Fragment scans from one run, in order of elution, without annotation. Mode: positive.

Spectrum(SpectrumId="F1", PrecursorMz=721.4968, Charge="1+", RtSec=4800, mz=np.array([184.070, 185.074, 133.084, 247.202, 186.074, 291.227, 121.063, 124.998, 147.078, 207.963, 165.088, 398.988, 135.078, 374.362, 616.526, 205.963, 275.023, 93.069, 149.094, 635.376, 97.994, 256.958, 640.434, 130.921]), intensity=np.array([100, 18, 11, 10, 8, 7, 4, 4, 3, 2, 2, 2, 2, 1, 1, 1, 1, 1, 1, 1, 1, 1, 1, 1]))

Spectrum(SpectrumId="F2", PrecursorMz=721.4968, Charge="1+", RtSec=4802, mz=np.array([705.452, 704.412, 184.070, 663.278, 662.132, 353.240, 664.522, 185.114, 397.251, 598.306, 687.472, 637.351, 678.305, 335.225, 713.765, 552.429, 451.551, 617.574, 712.905, 177.036, 677.268, 603.762, 364.235, 691.748, 557.403, 579.536, 267.167, 628.120, 305.214, 613.247, 367.273, 391.368, 400.285, 660.681, 644.478, 696.234]), intensity=np.array([100, 27, 19, 9, 8, 5, 4, 4, 4, 4, 4, 3, 3, 3, 3, 3, 2, 2, 2, 2, 2, 2, 2, 2, 2, 2, 2, 2, 2, 2, 2, 2, 2, 2, 2, 2]))

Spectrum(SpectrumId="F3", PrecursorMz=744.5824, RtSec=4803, mz=np.array([603.521, 183.958, 726.779, 684.300, 685.568, 726.023, 727.652, 504.322, 686.382, 487.524, 471.254, 604.342, 474.311, 709.500, 715.672, 699.749, 667.747, 549.612, 714.533, 708.506, 712.364, 406.211, 590.445, 713.209, 328.318, 702.816, 646.881, 480.191, 700.659, 589.462, 707.007]), intensity=np.array([100, 63, 13, 12, 10, 7, 5, 4, 3, 2, 2, 2, 2, 2, 2, 2, 2, 2, 2, 2, 1, 1, 1, 1, 1, 1, 1, 1, 1, 1, 1]))

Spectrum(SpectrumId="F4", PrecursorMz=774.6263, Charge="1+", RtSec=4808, mz=np.array([183.984, 756.707, 731.638, 757.606, 714.246, 633.656, 414.145, 738.508, 184.926, 482.278, 579.727, 673.394, 480.359, 519.302, 629.538, 591.792, 758.308, 730.968, 717.304, 476.263, 505.466, 747.403, 560.713, 574.639, 662.379, 763.313, 748.211, 518.658, 729.328]), intensity=np.array([100, 10, 7, 5, 4, 4, 4, 3, 3, 3, 2, 2, 2, 2, 2, 2, 1, 1, 1, 1, 1, 1, 1, 1, 1, 1, 1, 1, 1]))

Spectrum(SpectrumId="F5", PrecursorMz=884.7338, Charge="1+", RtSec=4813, mz=np.array([184.014, 866.541, 824.424, 867.581, 799.650, 602.315, 825.659, 627.743, 600.859, 620.732, 478.442, 823.081, 611.564, 785.055, 501.542, 701.766, 852.791, 772.891, 185.004, 826.456, 878.826, 584.303, 856.721, 592.231, 617.698, 660.735, 813.066, 397.175, 628.389, 504.452, 390.270, 459.532]), intensity=np.array([100, 14, 8, 5, 4, 4, 3, 3, 3, 2, 2, 2, 2, 2, 2, 2, 2, 2, 2, 1, 1, 1, 1, 1, 1, 1, 1, 1, 1, 1, 1, 1]))

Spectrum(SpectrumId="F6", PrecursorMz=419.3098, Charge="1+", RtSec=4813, mz=np.array([149.021, 360.833, 135.079, 361.169, 318.965, 207.968, 109.099, 117.068, 95.085, 123.114, 123.079, 106.873, 242.938, 401.379, 275.971, 97.100, 401.264, 179.024, 206.962, 223.975, 147.948]), intensity=np.array([100, 45, 29, 14, 12, 12, 11, 9, 9, 8, 7, 7, 6, 6, 6, 6, 5, 5, 5, 5, 4]))

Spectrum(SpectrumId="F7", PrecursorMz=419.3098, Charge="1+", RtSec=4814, mz=np.array([275.125, 127.128, 293.146, 401.335, 359.192, 402.309, 149.007, 361.155, 360.318, 383.282, 289.214, 409.855, 377.395, 376.304, 378.112, 302.926, 373.331, 375.168, 325.257, 297.307, 403.304, 336.172, 221.108, 317.099, 233.237, 306.132, 340.179, 384.409, 261.130, 369.254, 342.175, 276.328, 387.301, 371.348, 357.410, 121.087]), intensity=np.array([100, 47, 33, 30, 19, 18, 16, 9, 5, 5, 4, 3, 3, 3, 3, 3, 3, 2, 2, 2, 2, 2, 2, 2, 2, 2, 2, 2, 2, 2, 2, 1, 1, 1, 1, 1]))

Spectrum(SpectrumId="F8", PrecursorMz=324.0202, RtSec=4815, mz=np.array([263.998, 264.991, 306.263, 307.188, 305.237, 266.136, 288.229, 277.296, 281.276, 268.139, 177.096, 278.285, 279.146, 179.941, 280.122, 123.140, 267.213, 223.134, 262.170, 235.182, 250.071, 289.141, 187.203, 296.169]), intensity=np.array([100, 61, 15, 11, 10, 6, 4, 3, 3, 3, 2, 2, 2, 2, 2, 2, 2, 1, 1, 1, 1, 1, 1, 1]))

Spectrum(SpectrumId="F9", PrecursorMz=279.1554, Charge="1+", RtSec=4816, mz=np.array([149.021, 201.043, 219.050, 222.974, 109.100, 205.969, 207.971, 95.084, 121.099, 206.971, 235.999, 123.078, 123.115, 236.999, 182.988, 135.115, 218.906, 137.094, 261.158, 107.084, 223.973, 221.003, 149.130, 145.097, 261.193, 130.084, 97.064, 123.090, 221.111, 161.130, 224.976, 202.046, 151.110, 163.144, 105.069, 93.069]), intensity=np.array([100, 64, 43, 39, 32, 30, 30, 27, 25, 24, 23, 23, 22, 20, 20, 20, 20, 16, 16, 16, 14, 12, 11, 11, 11, 11, 11, 11, 11, 10, 10, 10, 10, 9, 9, 9]))

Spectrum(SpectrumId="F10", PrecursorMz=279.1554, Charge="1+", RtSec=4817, mz=np.array([261.230, 205.024, 219.081, 149.072, 167.084, 235.228, 237.057, 262.099, 135.076, 209.153, 251.216, 236.209, 207.233, 163.145, 216.981, 192.069, 202.988, 204.177, 220.059, 123.099, 169.159, 145.072, 130.069, 116.982, 147.060, 109.069, 223.285, 107.023]), intensity=np.array([100, 79, 35, 24, 22, 14, 14, 13, 13, 13, 13, 11, 9, 7, 6, 6, 5, 5, 5, 5, 4, 4, 3, 3, 3, 3, 2, 1]))

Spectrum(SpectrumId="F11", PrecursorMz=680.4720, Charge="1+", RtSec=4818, mz=np.array([663.402, 662.362, 624.414, 620.349, 622.156, 623.637, 606.642, 621.363, 496.342, 644.438, 642.135, 635.498, 634.604, 442.287, 595.271, 399.217, 608.409, 493.297, 648.458, 650.193, 582.681, 545.273, 500.444, 558.839, 672.526, 455.206, 625.411, 638.385, 569.208, 551.316, 352.233, 594.492, 355.277, 618.462, 579.507, 568.349]), intensity=np.array([100, 92, 38, 35, 32, 24, 19, 17, 16, 15, 15, 14, 14, 14, 13, 12, 11, 10, 10, 9, 9, 9, 9, 9, 8, 8, 8, 8, 8, 7, 7, 7, 7, 6, 6, 6]))

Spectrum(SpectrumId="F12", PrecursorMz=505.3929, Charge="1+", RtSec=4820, mz=np.array([487.428, 488.364, 447.284, 445.128, 497.019, 446.085, 496.247, 429.432, 469.302, 428.296, 460.382, 417.270, 411.382, 385.842, 251.102, 393.156, 461.198, 462.387, 477.347, 283.024, 262.203, 267.241, 489.848, 375.212, 420.099, 391.158, 399.232, 371.304, 382.238, 330.322, 268.099, 373.213, 443.323, 470.348, 425.671, 449.470]), intensity=np.array([100, 53, 29, 26, 15, 14, 14, 10, 8, 8, 8, 7, 7, 5, 5, 5, 5, 5, 5, 4, 4, 4, 4, 4, 4, 4, 4, 3, 3, 3, 3, 3, 3, 3, 3, 3]))

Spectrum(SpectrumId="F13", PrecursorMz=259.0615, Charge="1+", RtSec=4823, mz=np.array([241.130, 242.198, 199.055, 240.248, 217.096, 231.071, 156.025, 175.084, 185.136, 189.120, 181.075, 214.173, 172.935, 200.224, 169.081, 217.865, 159.905, 227.271, 223.112, 198.107, 156.931, 201.234, 159.011, 215.106, 203.206, 178.172, 153.067, 215.985, 230.272, 229.185, 138.925, 123.152, 177.121]), intensity=np.array([100, 45, 38, 34, 33, 26, 19, 19, 17, 16, 16, 12, 11, 9, 9, 9, 8, 8, 7, 7, 7, 6, 6, 6, 6, 5, 5, 5, 4, 4, 3, 3, 2]))

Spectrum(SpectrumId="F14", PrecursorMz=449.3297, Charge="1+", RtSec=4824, mz=np.array([431.340, 389.086, 391.041, 432.305, 392.972, 141.147, 390.331, 407.223, 291.179, 290.215, 406.093, 403.451, 179.097, 417.385, 391.706, 309.226, 369.340, 352.257, 253.121, 433.202, 162.064, 281.133, 361.266, 306.230, 411.264, 413.389, 308.159, 351.210, 414.370, 289.189, 312.160, 405.177, 377.387, 378.419, 217.240, 367.967]), intensity=np.array([100, 74, 57, 45, 27, 20, 20, 19, 17, 15, 14, 14, 11, 11, 11, 10, 10, 10, 9, 9, 8, 8, 8, 7, 7, 7, 6, 6, 6, 6, 6, 6, 6, 5, 5, 5]))

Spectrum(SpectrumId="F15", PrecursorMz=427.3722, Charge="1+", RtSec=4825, mz=np.array([111.042, 129.053, 101.058, 185.115, 312.918, 203.124, 330.955, 147.063, 300.949, 324.319, 353.187, 308.912, 121.101, 109.100, 123.115, 295.148, 137.106, 123.080, 121.026, 328.801, 95.085, 135.079, 408.453, 403.446, 91.008, 266.983, 207.969, 224.973, 246.879, 106.017, 409.332, 120.868]), intensity=np.array([100, 52, 45, 8, 6, 6, 5, 5, 4, 4, 4, 4, 4, 4, 3, 3, 3, 3, 3, 3, 2, 2, 2, 2, 2, 2, 2, 2, 2, 2, 2, 2]))

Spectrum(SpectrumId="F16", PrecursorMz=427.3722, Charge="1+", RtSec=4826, mz=np.array([269.170, 287.150, 409.198, 367.146, 128.962, 410.302, 315.311, 111.027, 368.214, 369.167, 185.059, 297.188, 353.227, 385.110, 203.158, 313.354, 391.312, 255.260, 392.315, 324.394, 339.304, 234.131, 371.314]), intensity=np.array([100, 26, 16, 14, 12, 9, 9, 3, 3, 3, 2, 2, 2, 1, 1, 1, 1, 1, 1, 1, 1, 1, 1]))

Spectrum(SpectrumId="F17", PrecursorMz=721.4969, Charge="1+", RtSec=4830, mz=np.array([183.957, 703.469, 661.416, 185.077, 704.451, 702.396, 677.184, 679.438, 465.334, 595.412, 580.574, 642.490, 689.512, 685.685, 587.221, 469.173, 690.290, 678.289, 644.616, 632.770, 663.054, 533.588, 597.489, 657.927, 658.852, 561.431, 483.460, 451.181, 329.280, 575.641, 371.227, 697.560, 687.702, 609.287, 645.774, 566.572]), intensity=np.array([100, 45, 28, 15, 14, 10, 7, 6, 6, 6, 6, 5, 5, 5, 4, 4, 4, 3, 3, 3, 3, 3, 3, 3, 3, 3, 3, 3, 3, 3, 3, 3, 3, 3, 3, 2]))

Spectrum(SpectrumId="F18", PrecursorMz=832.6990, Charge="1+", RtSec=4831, mz=np.array([183.990, 185.014, 814.518, 815.609, 774.626, 355.114, 772.947, 773.749, 647.506, 649.651, 580.308, 590.773, 786.845, 796.448, 789.484, 547.062, 758.539, 186.141, 429.163, 559.336, 748.625, 772.246, 492.238, 576.362, 593.701, 682.697, 691.927, 721.460, 520.267, 567.596, 299.055, 561.716, 747.368, 802.685, 356.259, 822.123]), intensity=np.array([100, 16, 11, 8, 7, 6, 4, 4, 4, 4, 4, 4, 3, 3, 3, 3, 3, 3, 3, 2, 2, 2, 2, 2, 2, 2, 2, 2, 2, 2, 2, 2, 2, 2, 2, 2]))

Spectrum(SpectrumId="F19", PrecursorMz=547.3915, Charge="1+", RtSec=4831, mz=np.array([305.134, 193.010, 133.084, 263.014, 467.213, 165.088, 292.230, 95.084, 109.100, 121.063, 179.024, 121.099, 547.399, 291.229, 224.976, 137.130, 177.109, 135.114, 97.100, 205.961, 282.128, 101.133, 219.986, 127.023, 279.294]), intensity=np.array([100, 15, 13, 11, 7, 3, 3, 3, 3, 3, 3, 3, 3, 2, 2, 2, 2, 2, 2, 2, 1, 1, 1, 1, 1]))

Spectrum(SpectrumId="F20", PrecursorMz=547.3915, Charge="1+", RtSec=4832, mz=np.array([305.098, 435.190, 530.472, 529.361, 323.070, 487.236, 489.163, 417.176, 488.069, 538.787, 433.477, 361.141, 406.899, 486.389, 471.458, 193.089, 459.272, 489.990, 379.243, 289.201, 515.260, 475.337, 319.153, 518.249, 262.992, 504.427, 508.863, 519.707, 501.233, 511.531, 448.494, 503.412, 532.348, 463.186, 401.333, 363.446]), intensity=np.array([100, 67, 45, 22, 21, 9, 9, 8, 3, 3, 3, 3, 2, 2, 2, 2, 2, 2, 2, 2, 2, 2, 2, 2, 2, 1, 1, 1, 1, 1, 1, 1, 1, 1, 1, 1]))

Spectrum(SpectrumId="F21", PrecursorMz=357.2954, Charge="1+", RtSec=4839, mz=np.array([115.037, 287.003, 224.976, 266.996, 332.929, 314.921, 315.162, 290.923, 339.222, 315.009, 272.910, 317.010, 101.058, 135.116, 341.862, 273.974, 217.770, 207.971, 339.272, 333.383, 313.132, 90.061, 213.153]), intensity=np.array([100, 25, 11, 10, 10, 10, 9, 9, 9, 8, 7, 7, 7, 7, 6, 6, 6, 6, 6, 5, 5, 5, 5]))

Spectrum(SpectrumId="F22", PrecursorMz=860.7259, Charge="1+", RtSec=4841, mz=np.array([183.996, 842.806, 843.747, 185.100, 802.034, 677.801, 801.044, 186.084, 604.310, 676.721, 802.708, 719.557, 822.057, 775.095, 824.931, 725.956, 530.731, 818.569, 743.708, 559.588, 660.461, 578.229, 561.517, 491.570, 629.425, 511.267, 600.294, 467.348, 392.343, 320.372, 576.496, 632.369, 656.262, 837.112, 778.434, 521.025]), intensity=np.array([100, 53, 23, 17, 16, 16, 13, 13, 10, 10, 10, 8, 8, 8, 6, 6, 6, 6, 5, 5, 5, 5, 4, 4, 4, 4, 4, 4, 4, 4, 3, 3, 3, 3, 3, 3]))

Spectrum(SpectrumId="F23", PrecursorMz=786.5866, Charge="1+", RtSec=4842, mz=np.array([183.966, 768.549, 769.574, 726.517, 392.451, 464.479, 712.536, 743.650, 395.349, 728.276, 756.947, 504.403, 697.390, 530.504, 686.723, 596.533, 458.894, 355.306, 515.629, 755.522, 341.395, 645.583, 729.010, 283.229, 727.468, 683.005, 698.803, 534.707, 185.043, 550.596, 529.464, 711.757, 339.295, 562.321, 702.825, 503.224]), intensity=np.array([100, 31, 11, 10, 6, 6, 6, 5, 5, 4, 3, 3, 3, 3, 3, 2, 2, 2, 2, 2, 2, 2, 2, 2, 2, 2, 2, 2, 2, 2, 2, 1, 1, 1, 1, 1]))

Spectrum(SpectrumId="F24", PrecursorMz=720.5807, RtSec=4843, mz=np.array([184.016, 702.474, 703.563, 661.669, 660.086, 593.473, 662.524, 579.571, 635.139, 594.440, 678.349, 482.454, 632.927, 660.808, 679.224, 676.471, 674.465, 537.613, 644.391, 477.710, 185.103, 590.618, 663.560, 658.474, 595.467, 697.540, 684.366, 671.397, 414.278, 387.279, 588.572, 603.192, 621.867, 693.382, 586.069, 388.172]), intensity=np.array([100, 26, 11, 8, 7, 6, 6, 6, 5, 4, 4, 3, 3, 2, 2, 2, 2, 2, 2, 2, 2, 2, 2, 2, 2, 2, 2, 2, 2, 2, 2, 2, 2, 2, 2, 1]))

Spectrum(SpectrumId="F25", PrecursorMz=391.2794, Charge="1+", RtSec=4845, mz=np.array([279.109, 148.918, 113.064, 260.890, 167.028, 373.281, 391.279, 331.065, 374.156, 333.143, 251.038, 345.387, 349.112, 348.031]), intensity=np.array([100, 73, 24, 20, 14, 11, 9, 3, 2, 2, 2, 1, 1, 1]))

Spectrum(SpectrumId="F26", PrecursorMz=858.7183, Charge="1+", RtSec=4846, mz=np.array([183.970, 841.531, 185.056, 840.217, 594.396, 675.781, 800.470, 822.240, 827.229, 823.803, 602.364, 510.378, 830.624]), intensity=np.array([100, 7, 4, 3, 2, 2, 2, 2, 1, 1, 1, 1, 1]))

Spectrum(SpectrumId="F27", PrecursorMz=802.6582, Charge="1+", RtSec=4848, mz=np.array([183.978, 784.795, 744.588, 786.040, 685.576, 793.448, 619.556, 759.567, 661.435, 560.408, 717.443, 414.232, 772.809, 544.191, 719.376, 767.616, 624.166, 418.367, 740.753, 524.395, 510.493, 770.808, 747.096, 573.803, 742.585, 729.277]), intensity=np.array([100, 12, 6, 3, 3, 3, 3, 2, 2, 2, 2, 2, 2, 2, 2, 2, 2, 1, 1, 1, 1, 1, 1, 1, 1, 1]))

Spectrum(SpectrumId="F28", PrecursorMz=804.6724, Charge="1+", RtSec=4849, mz=np.array([183.995, 786.427, 591.429, 787.750, 663.437, 761.644, 745.539, 744.286, 185.030, 538.668, 716.344, 705.706, 621.532, 773.771, 616.427, 788.534, 519.324, 535.599, 725.777, 746.696, 791.452, 602.783, 566.415, 653.448, 717.569, 680.628, 796.106, 424.509, 776.909, 415.443, 613.856, 547.393, 600.760, 405.251, 549.275]), intensity=np.array([100, 13, 7, 6, 5, 5, 4, 3, 3, 3, 3, 2, 2, 2, 2, 2, 2, 2, 2, 2, 2, 2, 2, 2, 1, 1, 1, 1, 1, 1, 1, 1, 1, 1, 1]))

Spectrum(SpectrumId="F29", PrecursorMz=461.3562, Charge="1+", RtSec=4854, mz=np.array([222.973, 149.021, 223.975, 179.024, 224.975, 459.181, 137.999, 403.223, 109.100, 401.253, 135.113, 95.084, 123.079, 123.116, 457.158, 97.099, 314.887, 107.085, 133.082, 349.875, 292.733, 112.116, 138.990, 158.204, 150.837, 124.919, 207.960, 168.821]), intensity=np.array([100, 36, 32, 26, 18, 15, 13, 10, 9, 7, 6, 6, 6, 5, 5, 5, 4, 4, 4, 4, 4, 4, 4, 3, 3, 3, 3, 3]))

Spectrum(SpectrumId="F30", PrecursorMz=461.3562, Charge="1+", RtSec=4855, mz=np.array([443.304, 403.195, 444.225, 401.158, 141.129, 155.175, 289.175, 303.143, 321.214, 307.285, 402.169, 419.256, 351.427, 417.194, 360.307, 387.109, 149.188, 418.179, 404.000, 415.402, 399.424, 379.365, 367.185, 426.287, 431.279, 318.903, 371.939, 327.271, 167.119, 416.215, 346.684, 383.369, 320.141, 420.048, 459.125, 391.430]), intensity=np.array([100, 50, 48, 41, 33, 32, 29, 24, 17, 14, 12, 8, 8, 8, 8, 8, 7, 7, 6, 6, 5, 5, 5, 5, 5, 5, 5, 4, 4, 4, 4, 3, 3, 3, 3, 3]))

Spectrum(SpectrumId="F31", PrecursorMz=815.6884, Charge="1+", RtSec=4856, mz=np.array([184.046, 797.816, 757.353, 798.475, 797.199, 755.162, 756.108, 573.616, 559.671, 730.682, 489.346, 587.402, 806.367, 705.533, 253.077, 531.492, 699.430, 783.520, 794.937, 622.436, 357.188, 762.789, 571.747, 713.761, 703.869, 334.134, 551.578, 456.544, 523.508, 537.457, 509.412, 475.202, 405.310, 787.313, 184.944, 743.554]), intensity=np.array([100, 44, 29, 28, 14, 13, 13, 11, 11, 10, 10, 9, 8, 8, 7, 7, 7, 7, 6, 6, 6, 6, 5, 5, 5, 5, 5, 5, 5, 5, 5, 4, 4, 4, 4, 4]))

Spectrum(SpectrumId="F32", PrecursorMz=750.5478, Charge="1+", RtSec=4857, mz=np.array([184.070, 185.074, 400.991, 398.989, 399.990, 387.284, 186.074, 316.899, 361.268, 124.998, 95.084, 121.099, 119.084, 390.273, 314.898, 93.069, 364.263, 117.069, 265.916]), intensity=np.array([100, 20, 20, 9, 8, 6, 6, 3, 3, 2, 2, 1, 1, 1, 1, 1, 1, 1, 1]))

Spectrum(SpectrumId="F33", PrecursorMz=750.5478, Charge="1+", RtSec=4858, mz=np.array([732.495, 184.042, 390.329, 691.983, 364.265, 733.518, 387.396, 692.922, 707.340, 663.399, 689.968, 690.863, 609.675, 714.423, 718.438, 361.290, 665.145, 715.296, 392.362, 492.400, 627.810, 636.587, 708.547, 704.894, 626.592, 679.473, 653.598, 565.621, 572.587, 577.790, 468.425, 408.370, 741.885, 563.513, 745.170, 493.541]), intensity=np.array([100, 87, 70, 64, 49, 33, 31, 30, 26, 24, 22, 16, 15, 13, 12, 12, 11, 11, 10, 8, 8, 8, 7, 7, 7, 5, 5, 5, 5, 5, 5, 5, 5, 5, 5, 5]))

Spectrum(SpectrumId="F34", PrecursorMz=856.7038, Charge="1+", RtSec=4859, mz=np.array([183.997, 797.661, 592.529, 796.599, 837.880, 588.645, 838.954, 574.553, 673.849, 577.600, 599.631, 798.945, 771.665, 600.531, 776.614, 480.315]), intensity=np.array([100, 6, 4, 3, 3, 2, 2, 2, 2, 1, 1, 1, 1, 1, 1, 1]))

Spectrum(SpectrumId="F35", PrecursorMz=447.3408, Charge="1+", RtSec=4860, mz=np.array([289.058, 141.118, 429.319, 307.229, 387.053, 430.385, 149.008, 389.158, 404.116, 297.256, 415.238, 349.292, 404.971, 167.044, 325.755, 403.332, 417.286, 438.263, 263.176, 251.247, 388.087, 401.411, 357.408, 360.077]), intensity=np.array([100, 69, 26, 26, 7, 6, 5, 5, 3, 2, 2, 2, 2, 2, 2, 2, 2, 1, 1, 1, 1, 1, 1, 1]))

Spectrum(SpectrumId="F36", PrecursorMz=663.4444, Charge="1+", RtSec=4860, mz=np.array([495.259, 551.320, 607.381, 439.197, 663.446]), intensity=np.array([100, 72, 18, 12, 2]))

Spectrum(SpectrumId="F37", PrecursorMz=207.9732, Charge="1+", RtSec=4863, mz=np.array([191.128, 190.212, 166.087, 148.055, 116.100, 137.129, 179.156, 166.933, 180.168, 138.091, 84.117, 69.965]), intensity=np.array([100, 58, 46, 24, 18, 16, 14, 13, 8, 8, 8, 5]))

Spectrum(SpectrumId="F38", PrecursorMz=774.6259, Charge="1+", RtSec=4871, mz=np.array([184.023, 731.475, 714.469, 756.616, 518.390, 504.135, 742.748, 536.470, 678.208, 185.005, 757.773, 700.639, 382.267, 494.522, 519.503, 609.560, 633.660, 738.478, 590.913, 605.445, 743.681, 682.784, 476.273, 712.623, 663.596, 680.411, 591.618]), intensity=np.array([100, 12, 8, 6, 3, 3, 3, 3, 3, 2, 2, 2, 2, 2, 2, 2, 2, 2, 2, 2, 2, 1, 1, 1, 1, 1, 1]))

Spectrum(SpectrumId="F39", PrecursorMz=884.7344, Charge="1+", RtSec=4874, mz=np.array([184.015, 824.583, 866.719, 867.597, 601.633, 602.568, 825.694, 826.508, 823.724, 185.085, 836.611, 592.472, 852.740, 509.446, 876.034, 796.734, 866.015, 701.835, 796.131, 628.504, 510.371, 853.607, 799.344, 863.417, 504.470, 797.773, 614.456, 830.392, 585.692, 655.221, 599.689, 502.519, 724.616, 594.470, 656.951, 633.316]), intensity=np.array([100, 10, 9, 8, 7, 5, 5, 4, 3, 3, 3, 3, 3, 3, 3, 2, 2, 2, 2, 2, 2, 2, 2, 2, 2, 2, 2, 2, 2, 2, 2, 2, 2, 2, 1, 1]))

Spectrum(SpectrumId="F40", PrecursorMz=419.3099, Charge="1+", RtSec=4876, mz=np.array([149.021, 360.834, 135.078, 318.965, 275.969, 117.068, 401.245, 222.971, 109.100, 95.084, 278.265, 206.965, 361.168, 97.100, 359.042, 351.174, 283.162, 275.066, 401.196]), intensity=np.array([100, 38, 28, 12, 10, 9, 7, 7, 7, 6, 6, 6, 5, 5, 5, 5, 5, 5, 4]))

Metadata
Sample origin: Homo sapiens
Instrument: LTQ Orbitrap Velos
Sample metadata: time: 12 h; strain: Calu-3; treatment: mock infection; material: cultured lung cells, lipid extract; extract: MPLEx chloroform/methanol, organic phase (lipids); method: lipidomics LC-MS/MS, positive mode, C18 column, LTQ Orbitrap Velos
Study: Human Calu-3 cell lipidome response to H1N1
